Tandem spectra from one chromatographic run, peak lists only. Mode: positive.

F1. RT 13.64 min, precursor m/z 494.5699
m/z (Th),Abundance
135.005,11
155.991,6
184.891,6
226.946,5
243.281,5
270.280,6
270.980,5
291.863,5
308.813,5
313.179,6
324.203,6
325.207,6
356.042,5
359.376,7
404.869,6
421.311,5
491.598,5
494.565,100

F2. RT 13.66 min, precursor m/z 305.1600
m/z (Th),Abundance
135.000,8
136.112,9
142.995,6
150.129,8
150.986,8
175.066,10
217.115,9
236.215,7
286.156,9
303.148,7
305.158,100

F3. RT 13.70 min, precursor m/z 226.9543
m/z (Th),Abundance
60.018,89
107.057,66
111.120,57
114.951,71
127.068,89
143.961,77
145.954,68
158.963,100
161.965,79
166.161,88
182.084,69
183.095,75
184.211,82
184.988,51
185.988,65
196.074,71
209.114,88

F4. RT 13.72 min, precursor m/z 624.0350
m/z (Th),Abundance
267.941,3
290.923,5
291.938,3
329.959,6
331.949,4
349.968,3
352.944,4
373.954,3
393.970,7
413.976,6
415.972,3
455.988,6
477.993,8
540.004,17
541.008,3
542.011,3
558.012,6
622.029,100

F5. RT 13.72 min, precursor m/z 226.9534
m/z (Th),Abundance
98.960,54
100.964,49
114.952,59
115.957,100
123.117,97
135.115,66
143.961,48
150.954,73
153.136,41
158.960,53
172.082,56
176.973,62
181.972,48
184.209,50
185.115,66
189.150,53
198.125,61
211.119,39

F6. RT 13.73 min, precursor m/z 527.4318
m/z (Th),Abundance
135.002,7
216.930,7
226.952,11
243.942,7
265.958,10
270.984,8
315.201,8
407.344,7
439.005,7
462.346,7
488.393,7
506.566,11
507.424,8
523.602,6
524.578,9
525.377,15
525.584,10
527.429,100

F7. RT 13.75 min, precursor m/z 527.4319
m/z (Th),Abundance
173.076,7
198.991,6
215.129,6
226.953,9
255.153,6
258.914,7
265.972,7
297.339,7
419.035,8
456.821,9
480.522,7
484.239,9
485.231,6
523.891,9
524.579,12
525.396,9
525.574,10
527.427,100

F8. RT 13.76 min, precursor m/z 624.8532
m/z (Th),Abundance
158.964,4
218.919,4
226.951,3
247.930,6
289.944,4
311.961,4
331.952,7
351.950,5
373.953,3
393.978,12
413.977,8
455.990,4
475.995,6
477.984,7
540.005,14
558.005,6
622.030,100
623.032,31

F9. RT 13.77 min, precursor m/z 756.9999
m/z (Th),Abundance
226.952,31
260.949,18
261.953,19
312.989,18
339.197,16
344.995,17
348.935,17
363.247,17
403.281,17
405.202,19
482.892,20
488.910,17
543.857,18
545.287,17
689.953,18
690.632,16
754.469,23
756.993,100

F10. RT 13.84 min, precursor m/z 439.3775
m/z (Th),Abundance
121.100,7
149.014,7
150.131,5
173.079,8
175.950,7
216.923,7
226.954,12
252.186,6
257.220,6
266.982,6
270.980,6
315.003,6
369.043,5
379.298,5
399.187,6
437.235,9
437.357,17
439.375,100

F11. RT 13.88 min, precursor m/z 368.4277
m/z (Th),Abundance
107.085,4
125.095,6
128.105,4
139.114,4
142.123,7
149.132,6
162.995,4
167.179,6
212.201,5
269.273,4
282.283,8
310.310,8
331.337,13
332.340,6
349.344,21
350.351,15
366.373,100
368.429,8

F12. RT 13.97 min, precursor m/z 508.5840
m/z (Th),Abundance
168.178,37
176.981,39
216.929,80
254.286,35
257.309,36
258.290,61
270.309,38
282.314,41
300.009,35
301.896,45
302.021,43
419.010,42
421.904,53
438.313,47
465.366,82
469.333,100
492.543,65
505.417,38

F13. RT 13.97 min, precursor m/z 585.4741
m/z (Th),Abundance
107.969,10
134.999,8
193.079,10
216.919,12
218.922,8
227.972,11
245.939,10
281.005,11
303.097,9
311.930,9
315.003,13
362.925,14
379.916,12
472.907,9
504.813,9
521.384,9
583.461,22
585.467,100

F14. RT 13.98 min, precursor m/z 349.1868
m/z (Th),Abundance
90.974,13
129.988,27
131.928,12
150.124,11
165.144,11
170.000,12
173.118,11
216.922,6
240.165,9
243.933,14
265.962,11
304.228,11
345.964,5
347.163,12
347.324,8
349.183,100

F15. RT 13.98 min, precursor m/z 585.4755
m/z (Th),Abundance
107.965,9
158.964,12
226.958,18
242.850,12
243.940,12
265.959,12
311.926,9
321.946,10
380.951,10
382.856,9
385.165,10
432.839,11
445.967,9
446.855,9
471.307,10
541.492,11
583.455,9
585.469,100

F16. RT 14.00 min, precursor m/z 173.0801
m/z (Th),Abundance
92.049,9
127.070,11
130.965,9
132.081,10
135.102,9
146.091,11
148.980,11
150.975,19
158.003,5
158.083,7
159.094,13
160.102,11
173.079,100

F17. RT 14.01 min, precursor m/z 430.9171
m/z (Th),Abundance
90.970,6
121.103,11
136.005,9
158.966,18
226.951,100
227.950,5
256.913,6
294.933,15
295.933,9
345.220,4
362.931,5
363.937,9
364.932,6
365.895,5
372.914,7
389.025,6
429.322,11

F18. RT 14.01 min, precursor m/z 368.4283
m/z (Th),Abundance
100.078,13
147.002,10
175.963,11
198.142,13
216.924,9
218.922,6
233.111,7
235.909,11
243.942,20
282.320,5
284.293,7
302.180,11
303.905,10
310.308,9
332.334,11
366.140,8
366.375,7
368.424,100

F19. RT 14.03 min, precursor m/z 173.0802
m/z (Th),Abundance
89.938,7
130.060,9
130.965,11
135.106,11
145.092,11
147.096,12
148.976,15
158.096,10
159.141,12
160.099,12
160.971,11
173.078,100

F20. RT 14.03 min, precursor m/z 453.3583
m/z (Th),Abundance
129.990,5
132.986,11
141.161,8
173.071,9
185.896,8
200.203,11
251.955,7
270.983,9
284.911,6
302.110,8
320.889,11
326.989,11
409.962,7
414.277,7
437.409,10
451.265,10
451.434,6
453.352,100

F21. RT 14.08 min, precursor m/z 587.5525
m/z (Th),Abundance
105.074,10
135.002,12
150.129,9
182.904,12
218.915,10
226.957,16
259.020,12
259.174,10
270.980,10
296.941,10
302.179,11
325.250,9
354.017,9
450.993,11
545.352,10
548.974,10
585.464,19
587.555,100

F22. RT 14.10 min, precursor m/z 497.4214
m/z (Th),Abundance
107.966,4
129.981,4
149.019,5
158.967,6
226.952,21
227.953,5
254.873,4
273.183,5
294.938,4
299.160,4
314.085,4
362.927,4
363.930,4
430.908,4
494.567,31
494.652,4
495.570,25
497.417,100

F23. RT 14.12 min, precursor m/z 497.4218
m/z (Th),Abundance
158.963,4
226.953,14
228.892,1
238.269,2
240.270,2
242.285,2
360.320,2
377.745,2
428.890,2
430.902,2
455.282,1
483.412,2
494.515,3
494.563,9
494.771,1
495.393,2
495.569,10
497.416,100

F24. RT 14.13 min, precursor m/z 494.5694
m/z (Th),Abundance
135.004,5
137.126,5
158.965,4
177.161,4
226.952,4
242.288,5
243.288,5
268.258,5
294.934,4
300.904,4
328.878,4
362.932,5
382.331,5
427.313,4
452.069,5
478.545,5
492.653,4
494.566,100

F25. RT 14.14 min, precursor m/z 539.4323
m/z (Th),Abundance
135.001,22
158.968,15
200.953,24
226.945,14
265.964,21
270.977,21
336.928,22
368.351,13
404.913,22
406.954,15
453.170,12
474.930,13
492.556,14
520.544,13
536.608,27
537.426,14
537.613,18
539.427,100

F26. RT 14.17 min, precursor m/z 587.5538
m/z (Th),Abundance
135.002,8
200.950,8
203.063,7
226.952,12
247.129,7
247.181,16
248.160,7
266.173,11
275.163,8
299.146,7
302.225,7
304.367,7
315.008,7
367.957,7
380.966,9
384.852,7
585.494,100
587.547,88

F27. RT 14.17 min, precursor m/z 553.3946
m/z (Th),Abundance
150.129,10
158.964,26
173.078,10
210.183,12
216.922,24
257.146,11
272.976,11
298.349,11
313.178,33
352.901,12
511.984,11
514.960,10
532.196,11
550.627,100
550.742,14
551.195,11
551.354,17
551.627,48

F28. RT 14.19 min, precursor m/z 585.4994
m/z (Th),Abundance
135.005,8
158.961,9
162.054,9
226.952,17
247.178,16
248.181,13
267.184,8
289.180,10
302.211,8
312.961,8
379.919,10
424.306,8
446.926,8
450.834,8
452.983,10
582.901,8
583.491,9
585.495,100

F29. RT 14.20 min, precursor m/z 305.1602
m/z (Th),Abundance
129.985,16
135.002,6
150.129,7
218.913,7
303.135,10
305.156,100

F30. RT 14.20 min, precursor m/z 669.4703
m/z (Th),Abundance
135.001,17
158.965,17
216.920,18
226.950,37
261.917,17
265.962,13
323.168,13
362.196,18
362.922,21
364.986,16
401.110,14
409.254,13
489.896,18
515.927,13
532.892,16
603.462,16
626.907,14
669.460,100

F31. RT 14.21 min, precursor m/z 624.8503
m/z (Th),Abundance
247.935,5
287.956,4
289.945,6
292.922,5
331.958,8
351.966,5
352.900,4
393.974,4
413.977,5
415.968,4
420.883,4
455.989,4
475.999,5
477.987,8
510.904,4
540.008,12
622.029,100
623.031,22

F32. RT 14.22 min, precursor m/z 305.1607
m/z (Th),Abundance
129.988,8
151.128,7
196.010,9
230.243,10
236.925,9
239.176,7
275.071,10
275.144,4
276.152,5
284.018,7
303.143,5
305.158,100

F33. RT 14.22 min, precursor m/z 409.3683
m/z (Th),Abundance
107.969,7
135.002,16
173.076,4
175.952,3
203.060,4
205.079,4
218.922,4
226.960,5
242.056,4
270.976,12
303.142,4
340.962,6
364.883,5
407.280,5
407.357,7
409.365,100

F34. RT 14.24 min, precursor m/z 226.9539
m/z (Th),Abundance
90.977,64
97.098,49
98.960,62
111.118,62
118.966,50
143.957,69
158.962,100
166.058,51
178.060,71
183.093,50
184.105,61
184.204,65
185.107,48
185.216,51
201.086,83
211.128,45
214.114,57
225.129,53

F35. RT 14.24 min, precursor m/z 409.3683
m/z (Th),Abundance
135.000,10
184.977,4
216.924,4
222.185,4
255.935,5
270.980,4
271.980,4
337.290,3
367.076,3
371.152,5
406.152,3
409.363,100

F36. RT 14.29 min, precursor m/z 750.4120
m/z (Th),Abundance
150.126,20
167.083,10
226.954,25
255.932,11
270.984,21
296.907,10
315.063,10
333.078,11
362.890,11
581.289,10
631.441,13
694.351,14
709.380,100
710.382,42
711.376,74
712.389,22
713.370,10
747.538,11

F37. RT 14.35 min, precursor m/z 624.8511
m/z (Th),Abundance
135.002,5
158.964,4
212.917,6
216.918,4
321.132,5
331.951,7
333.948,4
351.958,4
393.974,5
413.978,8
420.884,5
455.978,6
475.998,6
477.984,11
494.001,4
540.009,9
622.029,100
623.030,22

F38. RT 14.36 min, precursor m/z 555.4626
m/z (Th),Abundance
197.982,6
208.953,5
215.143,5
226.953,13
243.949,5
254.295,4
270.280,6
291.044,6
323.158,5
362.929,6
397.352,5
420.876,7
440.884,5
491.007,4
513.394,6
551.186,5
552.639,6
555.460,100

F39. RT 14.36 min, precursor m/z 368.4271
m/z (Th),Abundance
129.985,13
158.960,11
232.055,7
253.879,8
265.959,13
271.095,10
300.994,9
302.201,6
324.239,7
324.328,7
327.242,8
352.393,7
354.189,6
366.363,9
368.425,100

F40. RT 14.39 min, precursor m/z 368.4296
m/z (Th),Abundance
129.985,17
158.973,9
196.947,10
242.927,9
299.119,11
301.139,9
301.217,11
302.211,7
323.132,10
327.227,7
331.931,13
347.227,10
368.426,100

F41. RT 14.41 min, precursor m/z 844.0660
m/z (Th),Abundance
134.099,11
150.127,100
151.128,20
209.114,11
216.922,18
226.953,36
240.968,13
270.977,13
362.928,17
377.930,11
430.957,11
436.004,11
678.904,13
797.541,12
798.451,12
812.827,13
838.117,13
842.420,14

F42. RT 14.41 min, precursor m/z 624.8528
m/z (Th),Abundance
129.994,4
150.127,5
158.964,11
313.225,4
340.198,7
351.954,10
393.969,7
394.999,6
415.976,5
433.974,4
455.990,10
475.995,5
477.990,6
540.006,15
541.009,6
558.013,5
622.029,100
623.034,25

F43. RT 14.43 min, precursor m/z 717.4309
m/z (Th),Abundance
129.983,19
135.001,21
156.989,19
158.963,29
200.953,25
226.950,66
244.132,21
310.933,18
311.017,18
320.879,21
361.186,19
404.277,20
441.204,20
497.284,100
581.418,18
583.425,19
647.550,30
715.563,18

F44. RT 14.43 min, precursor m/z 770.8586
m/z (Th),Abundance
135.005,30
150.128,29
158.964,53
216.923,31
226.952,100
243.942,18
282.217,17
304.908,23
353.066,19
387.199,18
397.225,20
430.913,43
498.897,26
566.888,34
634.871,44
634.911,18
699.810,18
767.568,24

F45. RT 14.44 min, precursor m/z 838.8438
m/z (Th),Abundance
90.977,16
198.955,13
213.116,14
226.951,100
330.269,12
362.926,14
369.191,12
388.865,17
401.948,13
430.916,43
431.918,13
498.892,13
566.883,33
634.877,27
701.003,13
702.853,26
708.449,13
775.551,13

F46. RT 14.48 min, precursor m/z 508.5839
m/z (Th),Abundance
184.888,10
222.218,11
238.954,13
254.282,9
255.292,13
265.958,11
269.815,12
270.322,10
297.764,10
310.336,10
352.896,10
371.819,12
373.040,9
374.926,10
375.949,10
421.225,9
438.255,11
508.581,100

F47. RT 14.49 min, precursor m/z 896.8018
m/z (Th),Abundance
123.942,16
226.951,100
270.977,32
271.977,16
294.945,18
321.264,18
336.928,17
431.912,16
453.886,17
474.930,15
498.910,26
586.448,17
625.850,20
627.939,15
662.929,18
692.849,27
731.851,17
828.809,17

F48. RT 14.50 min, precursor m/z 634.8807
m/z (Th),Abundance
129.990,12
158.965,36
198.201,13
223.141,15
226.953,95
236.989,14
362.926,100
363.937,18
365.986,11
424.881,13
430.915,29
431.908,16
495.435,27
496.437,21
497.378,11
498.912,14
610.960,12
612.417,15

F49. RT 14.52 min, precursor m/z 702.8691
m/z (Th),Abundance
150.128,19
158.963,34
159.974,12
202.960,13
216.916,12
226.953,100
362.928,22
380.360,14
400.329,12
430.918,42
447.898,14
498.906,52
566.897,12
634.890,14
635.529,12
692.837,13
698.974,13
700.565,18

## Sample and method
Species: Veillonella sp. 6127
Mass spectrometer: maXis
Preparation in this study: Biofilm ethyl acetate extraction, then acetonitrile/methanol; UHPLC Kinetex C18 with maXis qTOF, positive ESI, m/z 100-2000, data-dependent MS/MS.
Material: biofilm extract
Project: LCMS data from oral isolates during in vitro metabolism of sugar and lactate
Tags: oral bacteria
